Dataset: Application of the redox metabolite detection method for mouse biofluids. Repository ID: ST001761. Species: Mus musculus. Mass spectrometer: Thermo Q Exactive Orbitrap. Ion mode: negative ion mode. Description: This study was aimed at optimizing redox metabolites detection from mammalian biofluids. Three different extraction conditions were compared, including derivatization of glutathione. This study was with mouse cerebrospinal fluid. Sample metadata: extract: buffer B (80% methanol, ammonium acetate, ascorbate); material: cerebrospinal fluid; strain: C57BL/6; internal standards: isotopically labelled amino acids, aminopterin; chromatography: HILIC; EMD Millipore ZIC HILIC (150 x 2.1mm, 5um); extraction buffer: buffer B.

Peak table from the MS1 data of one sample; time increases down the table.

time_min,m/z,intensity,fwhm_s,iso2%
6.21,79.957,2.6e4,20,-
6.21,199.098,2.6e4,33,-
6.21,324.953,2.6e4,23,-
6.21,123.009,2.2e4,6,-
6.21,372.066,2.2e4,3,-
6.21,413.013,2.0e4,17,-
6.24,83.014,1.6e5,24,-
6.24,143.035,9.0e4,20,-
6.24,146.973,6.4e4,23,-
6.24,125.991,5.6e4,21,-
6.24,271.007,4.9e4,21,-
6.24,309.009,4.8e4,22,-
6.24,149.097,4.0e4,38,-
6.24,240.099,2.7e4,6,-
6.24,86.025,2.1e4,8,-
6.24,236.105,1.9e4,9,-
6.24,629.038,1.9e4,8,-
6.26,355.031,2.0e4,6,-
6.26,141.019,1.2e5,20,-
6.26,353.993,5.7e4,16,-
6.26,106.981,5.6e4,20,-
6.26,253.047,4.8e4,17,-
6.26,607.054,4.0e4,15,-
6.26,169.087,3.8e4,44,-
6.26,122.976,2.9e4,15,-
6.26,128.012,2.6e4,20,-
6.26,187.093,2.3e4,12,-
6.26,166.023,2.2e4,17,-
6.26,291.036,2.1e4,29,-
6.28,298.943,3.2e4,4,-
6.29,180.976,1.2e5,26,-
6.29,376.061,8.3e4,16,-
6.29,187.010,5.1e4,14,-
6.29,545.020,4.2e4,14,-
6.29,230.952,3.1e4,19,-
6.29,131.071,2.6e4,42,-
6.29,136.988,2.5e4,9,-
6.29,160.033,2.5e4,15,-
6.29,250.057,2.3e4,17,-
6.29,420.025,1.9e4,6,-
6.31,125.996,1.1e5,11,-
6.31,187.037,8.9e4,12,-
6.31,159.066,2.8e4,83,-
6.31,396.032,2.4e4,15,-
6.31,236.096,2.3e4,5,-
6.31,252.938,2.1e4,11,-
6.34,161.009,1.4e5,57,-
6.34,146.046,9.8e4,20,-
6.34,112.012,3.3e4,23,-
6.34,124.040,3.2e4,66,-
6.34,157.051,2.5e4,9,-
6.34,153.092,2.4e4,6,-
6.34,77.970,2.2e4,14,-
6.34,102.020,2.2e4,27,-
6.34,368.976,2.2e4,12,-
6.34,171.018,2.1e4,11,-
6.36,87.045,1.5e5,142,-
6.36,119.035,6.0e4,21,-
6.36,92.022,5.6e4,130,-
6.36,119.050,5.2e4,125,-
6.36,105.056,2.0e4,29,-
6.36,213.077,2.0e4,6,-
6.36,149.989,1.9e4,11,-
6.36,347.062,1.9e4,9,-
6.36,233.191,1.9e4,20,-
6.39,272.002,5.8e4,6,-
6.39,209.969,3.4e4,26,-
6.39,201.088,3.2e4,23,-
6.39,92.025,2.6e4,39,-
6.41,306.985,3.8e4,3,-
6.41,257.981,3.5e4,3,-
6.41,189.040,1.5e5,18,-
6.41,288.992,4.1e4,12,-
6.41,125.900,2.2e4,18,-
6.41,166.066,2.0e4,14,-
6.44,254.015,1.3e5,30,-
6.44,228.999,1.1e5,32,-
6.44,183.103,2.6e4,72,-
6.44,94.984,2.4e4,8,-
6.44,165.997,2.0e4,15,-
6.46,192.051,2.2e4,9,-
6.46,159.103,2.0e4,17,-
6.49,112.999,2.2e4,17,-
6.49,121.051,1.9e4,12,-
6.51,426.938,1.6e5,2,-
6.51,221.067,8.1e4,14,-
6.51,364.991,7.9e4,2,-
6.51,355.031,2.7e4,8,-
6.51,243.051,2.5e4,21,-
6.51,176.028,2.3e4,33,-
6.51,125.097,1.9e4,30,-
6.53,377.037,2.5e4,8,-
6.54,96.977,9.8e4,8,-
6.54,93.019,3.5e4,12,-
6.54,236.005,3.4e4,33,-
6.54,217.035,3.0e4,17,-
6.54,184.961,2.8e4,51,-
6.57,269.078,1.4e5,3,-
6.57,327.036,1.4e5,3,-
6.57,298.943,9.8e4,3,-
6.57,242.078,8.7e4,20,-
6.57,86.000,6.5e4,18,-
6.57,385.042,5.0e4,8,-
6.57,149.995,4.4e4,9,-
6.57,169.098,4.3e4,27,-
6.57,275.041,4.0e4,6,-
6.57,236.979,3.9e4,3,-
6.57,163.025,3.7e4,29,-
6.57,186.041,3.7e4,9,-
6.57,196.011,3.4e4,87,-
6.57,187.061,3.2e4,21,-
6.57,331.031,3.1e4,3,-
6.57,238.128,2.8e4,27,-
6.57,111.045,2.7e4,45,-
6.57,174.041,2.7e4,15,-
6.57,245.030,2.4e4,10,-
6.57,133.066,2.2e4,20,-
6.57,180.034,2.2e4,9,-
6.57,170.997,2.1e4,11,-
6.57,252.073,2.1e4,8,-
6.57,257.030,2.1e4,6,-
6.57,256.046,2.0e4,5,-
6.57,251.096,2.0e4,3,-
6.57,287.004,2.0e4,7,-
6.57,167.038,1.9e4,6,-
6.57,77.970,1.9e4,11,-
6.57,242.176,1.9e4,23,-
6.59,113.024,5.1e4,57,-
6.59,329.063,2.8e4,9,-
6.59,130.087,2.8e4,30,-
6.59,197.958,1.9e4,6,-
6.59,283.057,1.9e4,15,-
6.59,173.118,1.9e4,8,-
6.64,159.011,7.4e4,15,-
6.64,211.134,2.7e4,71,-
6.64,360.889,2.6e4,40,-
6.64,199.098,2.3e4,68,-
6.67,96.977,1.1e5,14,-
6.67,132.030,5.1e4,18,-
6.67,72.993,3.4e4,18,-
6.67,426.938,2.6e4,6,-
6.67,125.024,2.0e4,6,-
6.69,132.868,4.2e4,45,-
6.69,134.865,3.0e4,30,-
6.69,263.041,2.8e4,26,-
6.69,93.019,2.8e4,12,-
6.69,185.043,2.6e4,23,-
6.69,213.002,2.5e4,17,-
6.69,166.015,2.4e4,24,-
6.69,125.900,2.3e4,8,-
6.69,282.911,2.3e4,12,-
6.69,107.934,2.1e4,27,-
6.71,294.135,2.2e4,18,-
6.72,204.913,6.8e4,71,-
6.72,137.967,5.7e4,124,-
6.72,306.985,5.4e4,4,-
6.72,226.997,5.2e4,23,-
6.72,222.098,5.0e4,14,-
6.72,130.023,3.4e4,33,-
6.72,137.941,3.1e4,39,-
6.72,294.994,3.0e4,9,-
6.72,211.025,2.6e4,17,-
6.72,249.171,1.9e4,14,-
6.74,153.031,3.6e4,30,-
6.74,112.052,2.2e4,9,-
6.74,139.015,2.0e4,6,-
6.77,96.985,3.6e4,109,-
6.77,161.046,3.1e4,36,-
6.77,280.903,2.8e4,20,-
6.77,265.044,2.6e4,17,-
6.77,125.061,2.5e4,20,-
6.77,163.113,2.3e4,41,-
6.77,140.035,2.1e4,26,-
6.77,223.077,1.9e4,12,-
6.79,336.899,2.4e4,17,-
6.79,257.925,2.4e4,24,-
6.79,144.976,2.4e4,57,-
6.79,149.046,2.1e4,15,-
6.79,313.164,1.9e4,20,-
6.81,298.943,5.0e4,3,-
6.82,218.031,3.1e4,23,-
6.82,260.929,2.7e4,5,-
6.84,257.981,1.4e5,3,-
6.84,426.937,4.0e4,3,-
6.84,364.991,2.4e4,9,-
6.84,180.958,4.1e4,75,-
6.84,400.869,3.5e4,18,-
6.84,153.092,2.6e4,33,-
6.84,374.073,2.4e4,17,-
6.84,299.044,2.1e4,15,-
6.84,166.066,2.0e4,12,-
6.87,122.085,6.6e4,6,-
6.87,220.936,3.9e4,21,-
6.87,116.080,3.2e4,86,-
6.87,168.013,2.2e4,32,-
6.87,134.973,1.9e4,9,-
6.89,96.977,1.1e5,8,-
6.89,183.103,3.2e4,33,-
6.89,192.103,2.3e4,12,-
6.89,112.999,2.1e4,18,-
